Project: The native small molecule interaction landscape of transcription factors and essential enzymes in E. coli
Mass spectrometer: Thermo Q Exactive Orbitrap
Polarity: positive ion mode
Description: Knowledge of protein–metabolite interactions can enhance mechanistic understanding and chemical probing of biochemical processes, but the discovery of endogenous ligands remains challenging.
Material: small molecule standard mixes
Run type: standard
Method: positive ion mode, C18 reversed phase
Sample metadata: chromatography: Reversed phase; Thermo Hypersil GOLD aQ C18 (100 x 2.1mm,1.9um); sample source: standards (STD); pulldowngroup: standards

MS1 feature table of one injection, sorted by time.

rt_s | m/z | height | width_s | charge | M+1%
8 | 340.897 | 1.5e5 | 24 | - | -
8 | 383.866 | 1.2e5 | 21 | - | -
8 | 313.848 | 6.0e4 | 20 | - | -
8 | 351.839 | 4.9e4 | 15 | - | -
8 | 469.775 | 4.3e4 | 14 | - | -
8 | 406.792 | 4.3e4 | 13 | - | -
8 | 371.772 | 4.2e4 | 18 | - | -
8 | 271.858 | 3.1e4 | 23 | - | -
9 | 192.972 | 2.7e5 | 24 | 1 | 15
9 | 253.881 | 2.3e5 | 16 | - | -
9 | 422.804 | 2.0e5 | 17 | 1 | 23
9 | 327.863 | 1.2e5 | 20 | - | -
9 | 265.901 | 1.0e5 | 15 | - | -
9 | 393.850 | 9.3e4 | 21 | - | -
9 | 379.805 | 9.0e4 | 13 | - | -
9 | 361.795 | 8.0e4 | 13 | - | -
9 | 249.886 | 6.7e4 | 15 | - | -
9 | 215.902 | 5.9e4 | 20 | - | -
9 | 369.850 | 5.2e4 | 23 | - | -
9 | 160.990 | 4.0e4 | 15 | - | -
9 | 240.891 | 3.5e4 | 20 | - | -
9 | 177.949 | 3.4e4 | 18 | - | -
9 | 380.803 | 3.3e4 | 14 | - | -
9 | 237.946 | 3.3e4 | 21 | - | -
9 | 194.961 | 3.3e4 | 20 | - | -
9 | 259.901 | 3.3e4 | 20 | - | -
9 | 219.967 | 3.0e4 | 23 | - | -
9 | 250.933 | 2.9e4 | 19 | - | -
9 | 348.815 | 2.9e4 | 11 | - | -
9 | 341.842 | 2.8e4 | 19 | - | -
9 | 198.928 | 2.6e4 | 20 | - | -
10 | 180.888 | 3.1e5 | 14 | - | -
10 | 197.891 | 2.9e5 | 14 | - | -
10 | 452.772 | 2.9e5 | 10 | 1 | 13
10 | 164.948 | 2.7e5 | 15 | - | -
10 | 150.969 | 2.2e5 | 14 | - | -
10 | 179.880 | 2.0e5 | 12 | - | -
10 | 408.788 | 2.0e5 | 15 | - | -
10 | 201.865 | 2.0e5 | 13 | - | -
10 | 254.844 | 1.9e5 | 15 | - | -
